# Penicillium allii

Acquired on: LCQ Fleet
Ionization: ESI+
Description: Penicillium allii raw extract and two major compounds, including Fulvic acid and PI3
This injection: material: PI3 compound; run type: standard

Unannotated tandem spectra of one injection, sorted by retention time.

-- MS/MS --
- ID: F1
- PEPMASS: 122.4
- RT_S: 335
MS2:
122.2,69;
110.7,999;
110.0,131;
104.8,55;
104.0,66;
101.9,863;
80.8,87

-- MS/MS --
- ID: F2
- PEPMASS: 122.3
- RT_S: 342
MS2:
122.0,231;
110.7,999;
110.0,201;
104.8,214;
104.0,233;
101.8,735;
89.9,127;
80.8,367;
78.9,67

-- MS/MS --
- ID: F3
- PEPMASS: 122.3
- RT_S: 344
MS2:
122.1,150;
110.8,978;
110.1,313;
109.3,36;
104.9,181;
103.9,238;
101.9,999;
94.9,33;
94.0,48;
89.9,104;
80.8,259;
78.8,90

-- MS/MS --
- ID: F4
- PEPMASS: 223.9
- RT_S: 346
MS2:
209.1,35;
207.1,256;
206.1,158;
205.1,292;
200.9,868;
196.1,34;
195.1,59;
187.0,55;
182.9,999;
181.2,39;
180.0,36;
179.1,45;
178.1,115;
177.0,466;
163.1,32;
162.0,37;
149.0,73

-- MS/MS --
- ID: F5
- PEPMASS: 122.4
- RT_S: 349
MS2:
122.1,99;
110.7,999;
110.1,211;
104.9,70;
103.9,94;
101.8,799;
94.9,30;
89.9,40;
80.7,136;
78.9,32

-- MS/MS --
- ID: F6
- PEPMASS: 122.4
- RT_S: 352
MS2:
122.1,67;
110.7,999;
110.0,117;
105.0,47;
103.9,72;
101.9,783;
80.8,77

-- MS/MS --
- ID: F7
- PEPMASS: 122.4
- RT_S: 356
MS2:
122.1,31;
110.6,999;
109.9,140;
104.9,51;
103.9,46;
101.8,875;
80.8,60

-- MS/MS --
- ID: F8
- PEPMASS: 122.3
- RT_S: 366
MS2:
122.1,127;
110.8,999;
110.1,321;
104.8,139;
103.9,208;
101.9,907;
95.0,31;
94.0,45;
90.0,50;
80.8,261;
78.9,52

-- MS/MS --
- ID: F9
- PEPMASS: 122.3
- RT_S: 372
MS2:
122.1,80;
110.6,999;
104.8,68;
103.9,65;
101.9,698;
80.8,102

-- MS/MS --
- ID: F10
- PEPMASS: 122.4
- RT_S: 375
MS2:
122.1,60;
110.7,999;
110.1,152;
104.9,36;
104.0,48;
101.8,857;
80.8,60

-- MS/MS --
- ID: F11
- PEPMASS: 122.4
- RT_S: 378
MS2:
122.1,38;
110.7,999;
110.0,195;
104.9,49;
103.9,38;
101.8,835;
80.8,45

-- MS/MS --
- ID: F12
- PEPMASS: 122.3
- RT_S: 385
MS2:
122.0,61;
110.6,999;
109.9,248;
105.0,68;
103.9,52;
101.9,805;
80.9,77
